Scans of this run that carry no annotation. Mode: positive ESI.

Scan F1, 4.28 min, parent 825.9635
825.967:100 336.399:9 233.130:8 461.009:7 574.735:7 668.937:6 399.171:5 415.138:5 821.997:5 656.451:5 639.784:4 582.920:4 408.023:4 365.169:4 545.108:4 790.029:4 664.950:4 566.772:4 628.683:4 715.888:4 823.037:4 402.834:3

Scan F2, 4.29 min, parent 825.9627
825.965:100 599.406:7 461.443:7 624.135:6 475.805:6 523.125:6 620.565:6 628.287:6 379.002:6 208.071:6 688.896:5 824.006:5 635.158:5 822.064:5 233.079:5 365.006:5 666.750:5 460.749:5 657.774:5 720.018:4 250.926:4 700.913:4

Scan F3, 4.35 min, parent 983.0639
922.007:100 923.013:19 746.662:14 806.889:12 734.773:12 799.763:12 923.056:11 441.381:11 622.815:11 742.044:10 284.954:9 577.088:9 713.029:9 796.819:9 723.074:9 702.926:9 633.961:8 484.772:8 944.980:8 636.878:8 717.833:8 438.244:7

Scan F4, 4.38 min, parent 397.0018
204.033:100 220.028:81 269.992:18 351.064:16 247.083:16 169.060:15 229.020:15 331.029:15 359.242:14 209.027:13 294.086:13 235.025:12 389.991:12 342.247:12 236.095:11 296.854:11 339.213:11 374.856:11 266.947:11 209.115:11 274.898:11 325.041:11

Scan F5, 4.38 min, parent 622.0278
622.034:100 454.824:12 414.913:10 477.982:10 405.012:9 338.763:9 471.450:9 508.106:8 415.976:7 397.000:7 467.116:7 256.919:7 332.999:7 326.834:6 540.014:6 482.994:6 469.011:6 416.957:6 440.766:5 445.123:5 480.802:5 510.212:5

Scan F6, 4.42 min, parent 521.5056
386.477:100 442.491:69 395.482:65 451.491:50 433.490:47 424.483:45 302.951:37 385.048:35 446.036:34 268.998:31 404.498:31 440.959:31 498.988:31 423.011:30 433.937:30 432.477:29 507.501:29 321.934:28 413.903:26 323.010:26 335.304:26 238.898:24

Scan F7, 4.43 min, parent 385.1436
198.103:100 214.095:91 200.116:46 215.100:25 204.046:16 338.961:11 200.144:11 214.133:9 212.104:9 275.924:9 347.185:8 327.238:8 303.176:8 186.099:7 320.169:7 342.921:7 232.105:7 324.081:7 369.258:7 251.058:6 341.025:6 251.963:6

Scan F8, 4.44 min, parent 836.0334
836.026:100 807.992:96 675.964:20 297.965:18 798.234:17 574.828:15 620.679:15 310.093:14 662.879:14 438.391:14 655.961:14 608.892:13 285.014:13 628.976:13 809.001:12 339.941:12 497.737:11 535.016:11 559.306:10 509.083:10 603.118:10 663.920:9

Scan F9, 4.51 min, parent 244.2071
244.209:100 215.163:21 185.080:13 237.077:12 229.070:10 173.118:9 228.180:8

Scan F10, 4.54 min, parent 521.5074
386.477:100 453.953:88 312.961:87 421.192:74 342.893:71 322.916:66 340.421:66 251.072:65 441.996:65 433.947:65 385.472:61 209.119:60 395.481:60 481.448:56 482.981:56 396.111:55 454.922:50 311.002:48 415.863:47 411.940:46 426.993:45 442.876:43

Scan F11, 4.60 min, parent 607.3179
278.190:100 279.195:42 233.135:17 218.103:13 180.884:8 488.797:7 362.908:7 219.106:6 546.326:5 288.853:5 419.989:5 486.969:5 408.863:5 410.138:5 446.800:5 234.139:5 178.080:5 275.010:4 231.112:4 355.214:4 422.738:4 466.744:4

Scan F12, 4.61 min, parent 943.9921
943.992:100 278.192:40 662.428:14 780.732:10 686.062:9 784.522:8 279.204:8 744.682:8 902.018:8 861.961:7 743.753:7 792.969:7 412.841:7 545.963:7 342.922:6 451.481:6 565.971:6 811.910:6 294.001:5 519.845:5 638.993:5 240.901:5

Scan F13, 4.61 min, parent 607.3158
278.190:100 279.193:23 233.133:19 234.133:19 205.102:9 276.965:8 568.812:8 245.275:7 193.093:7 274.991:7 406.943:6 179.087:6 217.098:6 444.902:6 251.032:6 406.906:6 443.764:5 420.169:5 459.166:5 354.790:5 314.034:5 520.915:5

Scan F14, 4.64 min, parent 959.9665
957.991:100 958.069:23 451.510:23 732.822:19 338.018:18 677.989:17 407.892:15 279.196:15 322.966:15 576.878:15 709.990:15 762.621:15 794.631:14 606.666:14 685.993:14 278.197:14 469.190:14 657.020:14 632.918:13 706.870:13 777.677:13 499.224:12

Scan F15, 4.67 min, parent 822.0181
822.016:100 403.403:24 714.692:23 571.858:21 632.747:19 676.673:18 548.040:16 657.829:15 584.952:15 710.994:15 615.617:14 387.937:14 247.036:14 517.044:14 296.974:12 646.043:12 720.784:12 436.905:12 564.658:11 672.775:11 578.924:11 614.844:10

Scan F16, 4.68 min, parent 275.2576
233.133:100 218.109:83 205.102:61 203.086:49 191.085:49 204.092:42 178.079:33 217.102:30 179.085:24 193.101:21 202.078:19 192.094:12 190.080:11 205.072:9 187.062:9 235.147:7 215.083:7 238.938:6 176.058:5 268.954:5 215.178:5 201.069:5

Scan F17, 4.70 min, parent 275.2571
233.133:100 191.086:99 218.110:58 205.103:49 178.079:42 179.085:37 203.083:31 204.093:27 192.094:10 216.095:9 202.080:9 217.107:8 263.012:8 193.113:8 189.077:7 170.094:7 233.061:7 207.119:6 190.193:6 232.127:5 190.078:5 220.056:4

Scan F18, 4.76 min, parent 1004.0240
943.992:100 944.986:26 424.475:11 380.448:11 943.927:10 918.857:9 452.771:8 719.218:8 923.991:7 346.980:7 667.005:7 313.045:7 435.000:7 568.259:6 680.974:6 524.863:6 664.738:6 755.618:6 840.718:6 780.825:6 427.380:5 834.844:5

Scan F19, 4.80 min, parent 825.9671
825.961:100 821.999:12 695.960:9 556.982:8 518.191:7 660.011:7 252.849:6 338.869:6 654.723:6 790.028:6 257.034:6 628.733:6 262.916:6 565.932:6 361.222:5 585.055:5 600.933:5 766.237:5 539.942:5 492.726:5 560.943:5 652.158:5

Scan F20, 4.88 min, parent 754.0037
711.960:100 713.960:24 342.708:19 234.909:14 600.448:14 346.978:11 432.957:11 712.961:11 614.883:10 594.790:10 305.124:10 600.994:10 568.061:10 501.137:9 601.890:9 540.195:9 673.202:9 369.174:9 468.836:9 332.005:8 272.953:8 546.751:8

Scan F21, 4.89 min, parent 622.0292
622.024:100 558.016:15 540.001:13 618.585:12 432.803:12 377.079:12 246.024:11 312.948:11 333.107:11 182.997:11 243.078:11 457.979:10 324.864:10 448.953:10 467.798:9 393.969:9 438.122:9 475.996:9 593.032:9 602.839:9 233.999:9 326.992:9

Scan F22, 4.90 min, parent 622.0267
622.031:100 540.002:30 310.019:23 491.069:21 557.994:20 541.006:18 260.975:17 502.936:17 307.179:16 256.945:16 425.996:15 458.771:14 494.546:14 544.074:13 589.110:13 284.998:13 433.024:13 411.066:12 413.961:12 374.908:11 345.223:11 477.994:11

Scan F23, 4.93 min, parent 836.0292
808.008:100 836.029:69 497.448:22 216.927:20 558.850:16 586.963:16 816.434:16 351.948:15 300.940:15 698.760:15 779.277:15 413.272:14 400.990:14 394.845:14 481.566:14 488.964:14 618.841:14 657.105:14 809.992:14 331.054:13 647.063:13 809.002:13

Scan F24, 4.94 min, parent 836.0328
807.995:100 836.040:82 619.152:20 808.995:20 575.526:20 576.517:19 623.713:19 316.729:17 690.076:17 184.033:17 464.707:16 771.010:16 832.457:16 610.198:16 808.936:16 316.847:15 612.202:15 401.876:14 561.133:14 616.406:14 735.699:14 384.813:13

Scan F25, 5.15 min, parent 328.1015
268.098:100 319.094:82 328.101:41 286.109:13 269.097:12 320.109:9 184.110:7 310.076:7 319.185:6 316.083:5 323.328:5 243.029:4 285.277:4 300.096:4 320.398:4 321.843:4 325.974:4 321.231:3 298.074:3 323.742:3 256.113:3 322.796:3

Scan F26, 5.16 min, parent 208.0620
184.109:100 187.548:35 167.078:29 196.556:19 182.089:12

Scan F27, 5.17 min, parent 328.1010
319.098:100 268.095:62 328.100:54 319.738:23 269.091:19 268.057:16 206.843:13 270.114:12 253.186:11 286.077:11 298.075:10 184.112:10 316.084:9 271.052:9 292.912:9 267.821:9 265.196:9 270.079:9 182.091:8 212.003:8 182.906:8 256.858:6

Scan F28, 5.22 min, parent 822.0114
822.013:100 536.805:18 592.832:16 341.016:14 338.928:13 683.528:13 685.060:13 685.797:12 738.979:12 636.657:11 750.961:11 702.754:11 474.913:10 760.996:9 488.896:9 533.176:9 654.999:9 577.001:9 606.919:9 689.974:9 630.324:8 249.050:8

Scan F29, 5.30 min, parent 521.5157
341.931:100 433.931:99 386.470:88 424.481:88 453.951:87 377.096:83 442.016:75 322.745:72 183.112:71 290.936:71 401.163:67 301.024:65 315.064:64 507.915:64 476.129:58 484.001:58 431.954:43 435.140:40 313.940:37 454.927:34

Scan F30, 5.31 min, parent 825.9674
825.963:100 534.901:15 522.945:15 544.799:11 618.801:10 303.081:10 489.063:10 541.974:10 337.179:9 513.967:9 810.464:9 575.499:9 640.792:8 504.888:8 563.795:8 492.213:8 462.861:7 561.835:7 597.717:7 370.961:7 705.888:7 746.742:7

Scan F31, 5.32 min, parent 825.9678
825.961:100 822.017:11 806.007:10 392.835:8 383.013:8 754.169:8 320.947:7 727.030:7 499.012:7 561.720:7 338.100:7 577.111:7 724.657:6 473.734:6 247.015:6 336.057:6 768.882:6 288.951:6 762.977:6 372.887:6 337.107:5 566.118:5

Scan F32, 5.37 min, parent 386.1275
229.109:100 386.130:50 230.115:43 231.123:34 293.071:13 215.090:11 232.128:10 320.156:10 202.094:8 197.079:5 305.131:5 311.077:4 247.118:4 227.092:3 187.092:3 314.846:3 201.111:3 214.086:3 245.113:3 170.067:3 243.087:2 289.121:2

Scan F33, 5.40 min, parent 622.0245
540.007:100 393.988:33 528.072:31 243.030:27 343.401:27 350.022:25 416.393:25 601.938:23 427.046:22 400.788:21 422.978:21 540.733:19 563.284:19 400.220:18 475.112:18 542.340:18 292.968:16 433.939:15 484.308:12 545.983:11 443.043:10

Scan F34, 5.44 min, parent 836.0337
808.009:100 836.024:31 575.486:18 809.022:18 365.171:16 415.275:16 570.869:16 672.662:15 523.902:14 272.128:14 299.154:14 330.930:14 338.706:13 786.997:13 803.009:13 313.266:13 434.786:13 702.950:13 671.922:12 642.249:12 720.781:12 779.966:12

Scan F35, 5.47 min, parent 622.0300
622.026:100 181.960:19 239.094:19 447.030:17 540.021:16 406.758:14 499.154:14 219.013:13 515.852:13 209.112:13 338.980:13 478.020:12 453.989:12 477.993:12 558.020:11 306.952:11 300.996:11 542.730:10 469.196:9 503.191:9 341.180:8 525.147:8

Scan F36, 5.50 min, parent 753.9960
711.962:100 713.942:56 712.954:33 375.915:25 698.340:18 697.694:17 494.794:14 634.144:14 704.938:13 402.800:13 414.035:13 648.013:13 644.756:13 634.974:13 437.981:12 708.933:11 670.958:11 605.839:10 711.068:10 382.971:10 562.909:10 562.976:10

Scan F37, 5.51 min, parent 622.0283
622.036:100 608.594:26 563.054:25 540.007:24 471.984:21 465.951:21 524.859:21 349.984:20 225.965:19 218.005:17 469.748:17 246.998:16 506.739:16 545.833:16 465.322:15 453.078:14 249.049:14 343.861:14 260.866:13 537.447:13 383.160:13 406.124:13

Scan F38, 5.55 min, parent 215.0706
212.105:100 184.113:65 169.088:19 185.117:17 213.117:17 190.055:16 187.123:16 166.180:13 204.010:12 183.101:10 171.827:8

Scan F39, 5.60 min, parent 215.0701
212.109:100 184.111:71 213.110:17 191.050:12 183.108:11 196.117:10 200.123:9 190.043:9 195.059:8 180.083:6 185.112:6 173.222:3

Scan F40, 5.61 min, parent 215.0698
212.109:100 184.110:86 204.064:16 213.105:12 186.170:9 185.115:8 196.107:5

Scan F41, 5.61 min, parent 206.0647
185.113:100 189.093:95 182.095:80 184.115:72

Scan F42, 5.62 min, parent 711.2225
416.101:100 398.089:62 399.090:19 417.103:18 336.123:18 372.093:4 272.880:4 418.109:4 298.068:3 400.058:3 388.070:3 316.871:3 502.932:3 227.174:3 511.548:3 562.074:3 462.092:3 399.358:3 364.105:3 662.652:3 335.095:2 415.116:2

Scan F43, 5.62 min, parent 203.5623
180.074:100 184.114:83

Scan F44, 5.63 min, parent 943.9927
943.991:100 709.691:11 901.997:11 386.457:11 507.489:10 551.171:10 770.009:9 442.026:9 395.477:8 815.097:8 845.944:8 514.949:7 424.480:6 855.013:6 699.760:6 577.830:6 681.032:6 683.647:6 413.001:6 558.880:5 604.720:5 243.988:5

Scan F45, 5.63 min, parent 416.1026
398.091:100 416.099:80 276.090:41 388.067:36 316.084:35 298.084:33 335.097:32 346.096:32 328.082:31 334.095:29 400.089:27 294.098:27 317.092:19 258.085:16 280.063:16 310.077:14 293.088:13 299.077:13 399.100:13 370.059:13 378.071:12 364.105:11

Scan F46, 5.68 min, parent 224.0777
181.043:100 194.054:82 204.029:61 207.056:60 184.108:45

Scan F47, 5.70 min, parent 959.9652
957.988:100 425.875:25 249.188:22 710.995:20 695.076:19 880.791:18 414.230:18 689.005:18 410.195:17 897.430:17 512.749:15 860.612:15 282.883:14 565.030:14 395.430:14 790.030:14 344.881:14 589.051:13 409.008:13 424.474:13 878.913:13 316.976:12

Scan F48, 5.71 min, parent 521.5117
395.482:100 424.973:42 451.491:39 442.495:29 455.048:27 235.067:26 216.053:26 505.604:26 212.911:26 333.757:25 377.970:25 336.126:24 424.505:24 433.471:24 281.130:24 260.017:23 290.988:22 354.916:21 404.486:18 405.945:18 358.967:17 518.313:16

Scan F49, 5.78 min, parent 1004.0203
943.984:100 944.982:18 407.405:16 686.096:16 967.276:15 847.384:14 919.033:14 277.086:14 413.090:14 757.015:13 832.256:12 652.819:12 834.524:12 562.990:11 674.993:11 534.992:11 321.226:11 872.255:11 721.374:11 572.890:10 641.798:10 598.470:10

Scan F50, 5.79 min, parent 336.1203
336.123:100 202.112:10 270.160:8 308.089:8 308.977:6 228.811:6 213.980:6 292.912:5 317.202:5 319.208:5 333.027:4

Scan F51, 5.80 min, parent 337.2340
337.234:100 256.258:26 197.100:13 334.251:11 327.010:9 204.938:9 204.915:9 302.885:6 257.260:5 319.201:5 233.156:4

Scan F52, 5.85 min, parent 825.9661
825.966:100 527.105:10 822.003:9 590.842:8 581.923:8 694.951:7 488.893:7 770.992:7 702.979:6 573.282:6 463.194:6 302.197:6 741.034:6 757.346:6 586.836:5 359.913:5 750.980:5 619.602:5 592.729:5 629.027:5 784.955:5 821.559:5

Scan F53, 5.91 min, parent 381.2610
381.258:100 342.233:19 267.982:16 235.900:16 241.000:14 359.257:13 339.214:12 234.076:12 360.902:10 273.058:10 364.105:8 322.997:6

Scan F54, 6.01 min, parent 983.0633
922.018:100 923.013:32 768.942:15 599.054:13 468.483:12 844.991:12 849.986:11 701.929:11 888.119:11 964.926:10 817.352:9 700.969:9 684.423:9 387.792:8 638.732:8 852.062:8 822.887:8 864.991:8 817.018:8 870.960:8 481.210:8 569.746:8

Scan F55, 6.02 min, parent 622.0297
622.035:100 540.007:20 487.216:18 315.184:16 482.735:16 411.023:15 534.959:15 558.011:14 415.966:13 564.975:12 454.926:12 512.667:11 352.286:10 540.049:10 397.037:10 532.228:10 473.064:9 477.144:9 435.055:9 457.894:9 419.770:8 337.100:8

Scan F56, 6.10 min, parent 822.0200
822.019:100 399.255:20 498.202:19 302.016:18 424.847:17 218.859:16 548.999:16 655.003:15 564.526:15 263.016:15 226.038:14 596.931:14 774.977:14 469.923:13 752.834:13 511.157:13 461.193:12 680.736:11 291.084:11 740.969:11 819.514:11 172.032:10

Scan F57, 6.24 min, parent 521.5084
211.987:100 182.972:97 342.927:96 234.065:94 338.988:85 281.164:84 303.196:82 453.956:77 509.906:77 251.973:76 388.851:71 447.151:69 442.001:68 431.812:63 454.926:60 351.127:59 250.801:57 338.001:57 275.918:55 324.869:55 332.796:55 244.894:53

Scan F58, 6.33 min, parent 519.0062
395.486:100 442.481:52 424.467:30 480.993:19 348.960:19 348.039:19 498.988:18 323.946:18 480.499:17 248.770:17 321.965:17 398.920:15 435.089:15 481.104:15 432.483:15 212.948:14 239.023:14 460.506:13 262.039:13 240.978:13 480.038:13 293.145:13

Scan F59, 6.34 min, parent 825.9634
825.975:100 278.949:15 623.391:15 495.192:13 474.660:13 694.696:12 626.389:11 568.870:11 611.073:11 508.424:10 257.979:10 480.009:10 549.080:10 656.755:10 516.996:10 823.522:10 606.805:10 656.916:9 688.730:9 521.665:9 712.996:8 420.652:7

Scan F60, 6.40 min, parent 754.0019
711.962:100 714.949:19 411.938:18 257.010:16 267.116:16 641.003:16 357.106:15 642.758:15 677.254:14 712.962:14 731.457:14 714.000:13 650.005:13 321.059:12 718.994:12 579.526:12 714.128:11 439.116:11 712.037:11 661.086:10 596.073:10 490.867:10

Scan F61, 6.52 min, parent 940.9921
480.475:100 795.073:79 695.015:62 287.248:59 771.914:58 797.948:58 682.659:57 811.819:55 756.614:54 680.618:53 754.139:52 318.914:51 330.154:48 789.981:48 698.004:45 816.963:45 605.007:45 614.850:45 676.745:45 785.598:44 748.749:43 808.922:41

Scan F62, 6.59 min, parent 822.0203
822.021:100 501.795:53 806.140:52 693.955:48 590.742:47 565.101:43 325.173:38 514.102:38 588.005:38 665.133:38 745.661:36 790.029:36 723.474:35 330.112:32 488.708:31 733.862:31 583.168:30 682.636:30 593.849:30 655.046:29 302.924:29 612.669:28

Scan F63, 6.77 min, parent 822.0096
822.015:100 341.104:29 306.768:26 218.079:26 479.083:23 601.460:23 481.064:21 318.883:20 603.231:20 667.406:19 716.278:19 280.138:19 575.503:18 820.474:17 353.951:16 604.828:16 795.017:16 687.010:16 819.386:16 558.224:16 744.082:16 533.963:15

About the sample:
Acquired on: maXis
Run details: run type: standard; method: C18 reversed phase, ESI, maXis Q-TOF
Data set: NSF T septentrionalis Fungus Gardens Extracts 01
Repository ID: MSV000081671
